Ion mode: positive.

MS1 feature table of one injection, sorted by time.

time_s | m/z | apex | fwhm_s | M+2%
694 | 275.201 | 1.1e1 | 4 | -
695 | 186.965 | 3.1e1 | 3 | -
695 | 158.011 | 2.1e1 | 6 | -
695 | 561.179 | 1.5e1 | 7 | -
695 | 568.242 | 1.4e1 | 5 | -
696 | 287.635 | 1.6e1 | 4 | -
696 | 471.158 | 1.6e1 | 5 | -
696 | 538.303 | 1.4e1 | 2 | -
696 | 497.306 | 9.3e0 | 3 | -
696 | 488.256 | 4.5e1 | 12 | -
696 | 354.277 | 3.2e1 | 10 | -
696 | 559.164 | 1.9e1 | 5 | -
696 | 558.174 | 1.7e1 | 14 | -
696 | 460.299 | 1.5e1 | 6 | -
696 | 546.387 | 1.2e1 | 4 | -
697 | 532.359 | 2.8e1 | 3 | -
697 | 337.277 | 2.5e1 | 5 | -
697 | 130.972 | 2.0e1 | 13 | -
697 | 141.000 | 1.4e1 | 3 | -
698 | 467.129 | 9.1e0 | 6 | -
698 | 527.255 | 2.8e1 | 5 | -
699 | 261.230 | 3.2e1 | 3 | -
699 | 563.192 | 1.3e1 | 4 | -
699 | 101.076 | 1.3e1 | 5 | -
699 | 111.985 | 1.1e1 | 5 | -
700 | 112.522 | 1.6e1 | 5 | -
700 | 412.214 | 1.9e1 | 4 | -
700 | 633.219 | 1.3e1 | 8 | -
700 | 619.264 | 1.1e1 | 4 | -
701 | 112.968 | 1.1e1 | 4 | -
701 | 561.275 | 9.7e0 | 3 | -
702 | 288.633 | 1.3e1 | 3 | -
702 | 532.352 | 2.9e1 | 7 | -
702 | 619.249 | 1.3e1 | 4 | -
703 | 597.314 | 1.3e1 | 5 | -
703 | 601.278 | 9.1e0 | 4 | -
704 | 143.967 | 1.9e1 | 5 | -
704 | 497.338 | 2.3e1 | 3 | -
705 | 537.312 | 4.2e1 | 6 | -
705 | 158.012 | 1.7e1 | 7 | -
705 | 336.268 | 1.4e1 | 3 | -
705 | 113.968 | 4.3e1 | 33 | -
705 | 141.962 | 3.3e1 | 11 | -
705 | 101.069 | 9.9e0 | 7 | -
706 | 354.282 | 3.1e1 | 4 | -
706 | 186.961 | 3.0e1 | 4 | -
706 | 184.989 | 2.8e1 | 11 | -
706 | 280.243 | 2.1e1 | 10 | -
706 | 596.311 | 1.0e1 | 4 | -
706 | 141.003 | 1.9e1 | 5 | -
706 | 140.961 | 1.3e1 | 3 | -
707 | 489.266 | 2.7e1 | 11 | -
707 | 497.351 | 1.9e1 | 5 | -
707 | 100.014 | 9.1e0 | 4 | -
708 | 337.282 | 2.2e1 | 7 | -
709 | 115.968 | 3.4e1 | 19 | -
710 | 130.971 | 1.8e1 | 28 | -
710 | 141.966 | 4.9e1 | 13 | -
710 | 616.463 | 1.1e1 | 4 | -
711 | 130.015 | 1.2e1 | 12 | -
711 | 522.285 | 4.9e1 | 5 | -
711 | 112.960 | 1.7e1 | 10 | -
712 | 113.018 | 2.1e1 | 24 | -
712 | 471.256 | 1.4e1 | 7 | -
713 | 158.006 | 1.9e1 | 9 | -
713 | 507.275 | 1.1e1 | 5 | -
714 | 335.270 | 3.7e1 | 8 | -
714 | 337.289 | 1.6e1 | 4 | -
715 | 100.014 | 1.0e1 | 9 | -
716 | 143.964 | 2.7e1 | 28 | -
716 | 322.304 | 2.0e1 | 15 | -
716 | 467.368 | 1.3e1 | 7 | -
716 | 441.376 | 1.2e1 | 7 | -
716 | 445.322 | 2.9e1 | 5 | -
716 | 137.964 | 9.7e0 | 7 | -
717 | 139.993 | 4.9e1 | 34 | -
717 | 186.966 | 3.0e1 | 4 | -
717 | 291.261 | 2.5e1 | 9 | -
717 | 313.239 | 2.0e1 | 9 | -
717 | 140.959 | 1.0e1 | 6 | -
717 | 484.390 | 3.6e1 | 8 | -
718 | 396.340 | 4.1e1 | 7 | -
718 | 410.354 | 3.3e1 | 9 | -
718 | 424.366 | 3.0e1 | 3 | -
718 | 507.268 | 1.9e1 | 5 | -
718 | 182.968 | 2.2e1 | 4 | -
719 | 128.955 | 2.7e1 | 10 | -
719 | 454.383 | 2.1e1 | 8 | -
719 | 158.003 | 1.3e1 | 5 | -
719 | 446.328 | 1.1e1 | 5 | -
719 | 366.328 | 3.9e1 | 9 | -
719 | 423.341 | 1.9e1 | 7 | -
719 | 402.290 | 1.1e1 | 6 | -
720 | 358.276 | 1.2e1 | 5 | -
720 | 425.376 | 9.1e0 | 8 | -
720 | 597.310 | 1.5e1 | 7 | -
720 | 101.071 | 1.4e1 | 3 | -
721 | 455.308 | 2.1e1 | 5 | -
721 | 371.280 | 1.1e1 | 3 | -
721 | 616.464 | 1.0e1 | 4 | -
722 | 337.278 | 1.1e1 | 4 | -
722 | 415.306 | 2.1e1 | 6 | -
723 | 489.272 | 3.5e1 | 4 | -
723 | 313.248 | 2.3e1 | 10 | -
723 | 572.442 | 2.1e1 | 5 | -
723 | 579.302 | 4.6e1 | 14 | -
723 | 423.336 | 1.8e1 | 6 | -
723 | 156.993 | 1.4e1 | 6 | -
723 | 394.354 | 1.2e1 | 11 | -
723 | 138.984 | 9.6e0 | 4 | -
724 | 459.335 | 1.2e1 | 10 | -
724 | 484.384 | 3.4e1 | 3 | -
724 | 143.964 | 3.0e1 | 2 | -
725 | 485.381 | 2.1e1 | 4 | -
725 | 580.302 | 1.6e1 | 6 | -
725 | 117.964 | 1.4e1 | 5 | -
725 | 660.504 | 1.2e1 | 5 | -
725 | 130.967 | 1.7e1 | 9 | -
726 | 243.897 | 1.7e1 | 5 | -
726 | 117.968 | 1.2e1 | 5 | -
726 | 140.995 | 2.0e1 | 12 | -
726 | 223.998 | 1.3e1 | 4 | -
727 | 528.421 | 2.9e1 | 9 | -
727 | 182.969 | 2.7e1 | 4 | -
727 | 433.249 | 1.4e1 | 8 | -
728 | 401.290 | 4.7e1 | 8 | -
728 | 415.313 | 2.0e1 | 4 | -
729 | 165.990 | 1.6e1 | 16 | -
729 | 305.274 | 1.0e1 | 3 | -
729 | 394.354 | 1.7e1 | 4 | -
729 | 381.339 | 1.2e1 | 4 | -
730 | 336.301 | 3.7e1 | 5 | -
730 | 396.339 | 3.4e1 | 7 | -
730 | 313.241 | 2.0e1 | 6 | -
730 | 358.269 | 1.0e1 | 6 | -
730 | 366.324 | 4.1e1 | 6 | -
730 | 143.963 | 3.0e1 | 4 | -
730 | 371.278 | 2.2e1 | 8 | -
730 | 468.382 | 1.9e1 | 6 | -
730 | 423.341 | 1.8e1 | 5 | -
730 | 158.009 | 1.7e1 | 5 | -
730 | 243.883 | 1.2e1 | 5 | -
731 | 379.312 | 4.8e1 | 18 | -
731 | 445.321 | 3.2e1 | 9 | -
731 | 101.070 | 9.1e0 | 4 | -
731 | 489.356 | 1.6e1 | 3 | -
731 | 313.908 | 1.2e1 | 5 | -
731 | 397.332 | 1.1e1 | 4 | -
732 | 393.335 | 1.2e1 | 4 | -
732 | 357.265 | 4.3e1 | 14 | -
732 | 352.309 | 1.7e1 | 7 | -
733 | 142.991 | 1.1e1 | 5 | -
733 | 184.989 | 3.6e1 | 7 | -
733 | 113.967 | 3.5e1 | 24 | -
733 | 579.306 | 3.4e1 | 6 | -
733 | 130.011 | 1.0e1 | 3 | -
734 | 139.991 | 4.8e1 | 18 | -
734 | 186.976 | 3.7e1 | 6 | -
734 | 305.277 | 1.0e1 | 5 | -
734 | 112.518 | 2.5e1 | 22 | -
735 | 110.019 | 2.9e1 | 6 | -
736 | 141.965 | 4.7e1 | 4 | -
736 | 184.992 | 4.0e1 | 9 | -
737 | 410.354 | 1.1e1 | 6 | -
738 | 243.889 | 1.3e1 | 7 | -
738 | 141.000 | 2.4e1 | 12 | -
739 | 101.510 | 9.1e0 | 4 | -
740 | 115.969 | 2.6e1 | 7 | -
740 | 158.009 | 1.8e1 | 5 | -
740 | 223.993 | 1.7e1 | 7 | -
740 | 143.967 | 3.2e1 | 5 | -
740 | 128.955 | 2.4e1 | 10 | -
740 | 101.072 | 1.3e1 | 14 | -
740 | 327.256 | 1.1e1 | 6 | -
741 | 580.312 | 9.9e0 | 3 | -
741 | 159.977 | 1.0e1 | 5 | -
742 | 145.959 | 1.7e1 | 4 | -
742 | 243.893 | 1.5e1 | 9 | -
742 | 380.351 | 1.2e1 | 4 | -
743 | 130.973 | 1.6e1 | 10 | -
744 | 480.322 | 1.7e1 | 3 | -
744 | 165.993 | 1.8e1 | 8 | -
745 | 186.972 | 3.4e1 | 2 | -
745 | 158.004 | 1.7e1 | 4 | -
745 | 154.996 | 1.3e1 | 4 | -
746 | 140.959 | 1.3e1 | 9 | -
747 | 117.960 | 1.3e1 | 5 | -
747 | 130.016 | 9.9e0 | 5 | -
747 | 523.360 | 4.2e1 | 9 | -
747 | 241.892 | 2.2e1 | 6 | -
749 | 145.954 | 1.6e1 | 4 | -
749 | 125.970 | 1.3e1 | 3 | -
749 | 523.367 | 4.5e1 | 11 | -
749 | 184.992 | 4.1e1 | 14 | -
750 | 433.237 | 1.2e1 | 4 | -
750 | 158.006 | 1.7e1 | 5 | -
750 | 137.963 | 1.1e1 | 5 | -
750 | 163.999 | 9.6e0 | 4 | -
751 | 100.014 | 1.0e1 | 4 | -
751 | 110.020 | 3.7e1 | 48 | -
752 | 512.423 | 1.9e1 | 5 | -
752 | 114.017 | 1.0e1 | 5 | -
753 | 112.964 | 1.0e1 | 3 | -
754 | 165.989 | 1.8e1 | 10 | -
754 | 480.318 | 1.5e1 | 5 | -
754 | 113.967 | 3.4e1 | 20 | -
754 | 335.268 | 1.5e1 | 5 | -
754 | 130.972 | 1.2e1 | 6 | -
755 | 142.995 | 1.6e1 | 6 | -
757 | 101.075 | 1.6e1 | 4 | -
757 | 517.377 | 1.3e1 | 4 | -
757 | 141.001 | 2.7e1 | 7 | -
758 | 141.988 | 2.1e1 | 11 | -
758 | 182.971 | 2.6e1 | 4 | -
758 | 117.961 | 1.3e1 | 8 | -
758 | 126.975 | 1.0e1 | 4 | -
759 | 115.967 | 3.7e1 | 28 | -
759 | 128.954 | 1.6e1 | 7 | -
759 | 142.990 | 1.3e1 | 4 | -
759 | 243.887 | 1.8e1 | 8 | -
759 | 138.982 | 1.1e1 | 4 | -
759 | 178.997 | 1.0e1 | 5 | -
760 | 241.893 | 1.7e1 | 8 | -
760 | 137.971 | 1.2e1 | 4 | -
761 | 184.989 | 4.6e1 | 16 | -
761 | 313.914 | 1.2e1 | 8 | -
761 | 223.992 | 1.7e1 | 6 | -
761 | 158.008 | 1.5e1 | 16 | -
761 | 471.263 | 9.1e0 | 4 | -
762 | 429.319 | 1.8e1 | 8 | -
762 | 149.027 | 1.6e1 | 8 | -
763 | 156.993 | 1.1e1 | 4 | -
763 | 335.269 | 1.5e1 | 4 | -
764 | 143.967 | 3.7e1 | 5 | -
764 | 113.017 | 2.8e1 | 33 | -
765 | 140.962 | 1.4e1 | 8 | -
766 | 178.991 | 1.0e1 | 4 | -
766 | 112.519 | 3.0e1 | 16 | -
767 | 158.967 | 4.4e1 | 24 | -
768 | 337.281 | 3.8e1 | 11 | -
768 | 473.350 | 2.1e1 | 2 | -
768 | 509.290 | 1.8e1 | 3 | -
769 | 407.340 | 1.4e1 | 7 | -
770 | 125.970 | 1.2e1 | 8 | -
770 | 112.522 | 2.4e1 | 3 | -
770 | 241.889 | 1.8e1 | 8 | -
771 | 144.982 | 1.1e1 | 7 | -
771 | 243.889 | 2.0e1 | 8 | -
771 | 128.952 | 1.7e1 | 4 | -
772 | 429.319 | 2.7e1 | 4 | -
772 | 141.962 | 3.2e1 | 7 | -
772 | 284.914 | 1.0e1 | 3 | -
773 | 154.983 | 2.6e1 | 4 | -
773 | 165.989 | 2.1e1 | 10 | -
773 | 137.969 | 1.8e1 | 9 | -
773 | 408.375 | 1.7e1 | 7 | -
774 | 113.967 | 3.5e1 | 27 | -
774 | 140.956 | 1.1e1 | 8 | -
774 | 130.012 | 1.1e1 | 4 | -
775 | 117.964 | 1.8e1 | 7 | -
775 | 468.387 | 1.4e1 | 5 | -
775 | 130.973 | 1.3e1 | 3 | -
775 | 141.000 | 3.0e1 | 20 | -
775 | 128.955 | 1.7e1 | 9 | -
776 | 184.990 | 4.9e1 | 15 | -
777 | 143.964 | 4.6e1 | 23 | -
777 | 142.991 | 1.4e1 | 13 | -
777 | 335.275 | 1.4e1 | 5 | -
777 | 154.971 | 1.6e1 | 4 | -
777 | 100.014 | 1.4e1 | 23 | -
777 | 407.345 | 1.2e1 | 4 | -
778 | 101.508 | 9.1e0 | 10 | -
778 | 141.988 | 3.6e1 | 8 | -
778 | 223.990 | 1.8e1 | 8 | -
779 | 241.890 | 1.9e1 | 5 | -
779 | 178.994 | 1.0e1 | 3 | -
780 | 363.321 | 1.7e1 | 7 | -
780 | 245.886 | 1.3e1 | 4 | -
781 | 140.996 | 2.9e1 | 5 | -
781 | 340.356 | 1.1e1 | 5 | -
782 | 337.282 | 4.3e1 | 11 | -
782 | 241.895 | 1.9e1 | 4 | -
782 | 341.270 | 1.2e1 | 7 | -
782 | 138.978 | 1.1e1 | 3 | -
782 | 394.360 | 1.0e1 | 4 | -
783 | 117.959 | 1.2e1 | 5 | -
783 | 141.984 | 3.1e1 | 4 | -
783 | 137.965 | 1.3e1 | 5 | -
784 | 142.995 | 1.1e1 | 3 | -
784 | 101.073 | 1.5e1 | 12 | -
784 | 509.283 | 1.0e1 | 3 | -
785 | 363.315 | 1.3e1 | 5 | -
785 | 137.971 | 1.0e1 | 4 | -
786 | 182.970 | 3.3e1 | 4 | -
787 | 184.989 | 4.7e1 | 4 | -
787 | 145.957 | 2.0e1 | 4 | -
787 | 335.262 | 1.4e1 | 4 | -
787 | 141.962 | 3.1e1 | 6 | -
787 | 531.396 | 1.3e1 | 5 | -
788 | 158.006 | 9.1e0 | 4 | -
788 | 570.457 | 9.1e0 | 5 | -
788 | 117.964 | 1.4e1 | 9 | -
789 | 182.964 | 2.7e1 | 3 | -
789 | 313.911 | 1.2e1 | 6 | -
789 | 128.956 | 1.4e1 | 5 | -
790 | 115.968 | 3.1e1 | 23 | -
790 | 223.991 | 1.9e1 | 4 | -
790 | 101.069 | 1.4e1 | 8 | -
791 | 156.997 | 9.1e0 | 5 | -
792 | 186.980 | 3.0e1 | 4 | -
793 | 138.980 | 1.4e1 | 5 | -
793 | 196.002 | 9.1e0 | 4 | -
793 | 112.519 | 3.2e1 | 35 | -
794 | 100.014 | 1.6e1 | 13 | -
794 | 101.010 | 1.1e1 | 4 | -
794 | 153.969 | 1.0e1 | 4 | -
795 | 115.969 | 2.7e1 | 21 | -
795 | 241.890 | 2.0e1 | 4 | -
796 | 140.997 | 3.4e1 | 4 | -
796 | 138.978 | 1.2e1 | 3 | -
796 | 117.961 | 9.9e0 | 5 | -
797 | 141.987 | 4.2e1 | 3 | -
798 | 143.963 | 4.9e1 | 18 | -
798 | 142.996 | 1.6e1 | 5 | -
798 | 101.508 | 1.1e1 | 25 | -
799 | 243.891 | 2.8e1 | 11 | -
799 | 284.922 | 1.1e1 | 5 | -
799 | 165.991 | 1.8e1 | 4 | -
800 | 158.966 | 2.7e1 | 4 | -
800 | 117.966 | 1.3e1 | 9 | -
800 | 505.264 | 1.1e1 | 4 | -
800 | 465.261 | 2.3e1 | 3 | -
800 | 482.408 | 1.4e1 | 5 | -
800 | 128.955 | 1.4e1 | 4 | -
800 | 142.992 | 1.3e1 | 5 | -
801 | 186.977 | 2.9e1 | 4 | -
801 | 340.356 | 1.0e1 | 6 | -
802 | 447.252 | 2.9e1 | 4 | -
802 | 505.253 | 1.7e1 | 4 | -
802 | 483.274 | 1.4e1 | 3 | -
803 | 465.270 | 3.7e1 | 8 | -
803 | 141.985 | 4.6e1 | 4 | -
803 | 473.275 | 1.7e1 | 3 | -
804 | 158.004 | 9.1e0 | 6 | -
804 | 466.260 | 9.5e0 | 6 | -
805 | 447.261 | 2.8e1 | 6 | -
805 | 487.374 | 1.3e1 | 5 | -
806 | 182.969 | 3.6e1 | 6 | -
806 | 165.994 | 2.1e1 | 6 | -
807 | 286.907 | 1.1e1 | 4 | -
807 | 256.925 | 1.0e1 | 4 | -
808 | 284.923 | 1.2e1 | 6 | -
808 | 114.015 | 1.1e1 | 5 | -
809 | 158.967 | 2.6e1 | 7 | -
809 | 113.968 | 2.5e1 | 17 | -
809 | 483.273 | 1.5e1 | 4 | -
809 | 245.886 | 1.1e1 | 5 | -
809 | 141.959 | 2.5e1 | 3 | -
809 | 245.891 | 1.2e1 | 3 | -
809 | 158.007 | 1.0e1 | 6 | -
810 | 505.264 | 2.0e1 | 4 | -
810 | 111.982 | 9.2e0 | 3 | -
810 | 101.072 | 1.7e1 | 15 | -
810 | 117.964 | 1.3e1 | 8 | -
811 | 270.099 | 1.9e1 | 16 | -
811 | 337.279 | 2.9e1 | 3 | -
811 | 482.422 | 1.0e1 | 3 | -
812 | 112.518 | 2.4e1 | 6 | -
812 | 839.507 | 1.9e1 | 4 | -
812 | 156.999 | 1.3e1 | 3 | -
812 | 506.262 | 1.0e1 | 5 | -
813 | 186.976 | 2.9e1 | 4 | -
813 | 158.970 | 2.7e1 | 7 | -
813 | 302.983 | 1.4e1 | 12 | -
813 | 138.978 | 1.0e1 | 6 | -
814 | 141.964 | 2.6e1 | 4 | -
814 | 101.011 | 1.0e1 | 18 | -
815 | 143.967 | 3.9e1 | 5 | -
815 | 101.507 | 9.1e0 | 5 | -
815 | 101.014 | 9.1e0 | 7 | -
816 | 286.908 | 1.0e1 | 6 | -
816 | 483.276 | 1.5e1 | 6 | -
816 | 466.271 | 1.5e1 | 10 | -
816 | 526.436 | 1.0e1 | 7 | -
816 | 639.171 | 9.5e0 | 5 | -
817 | 186.985 | 2.9e1 | 4 | -
817 | 223.994 | 2.5e1 | 7 | -
817 | 509.294 | 1.6e1 | 16 | -
818 | 113.018 | 3.1e1 | 29 | -
818 | 100.013 | 1.7e1 | 13 | -
818 | 182.965 | 3.0e1 | 6 | -
819 | 284.921 | 1.8e1 | 4 | -
819 | 101.079 | 1.6e1 | 5 | -
819 | 443.333 | 1.5e1 | 9 | -
819 | 114.016 | 1.1e1 | 9 | -
820 | 839.520 | 2.9e1 | 11 | -
820 | 541.197 | 1.2e1 | 7 | -
821 | 417.234 | 1.1e1 | 5 | -
822 | 312.268 | 2.7e1 | 10 | -
823 | 790.604 | 1.1e1 | 5 | -
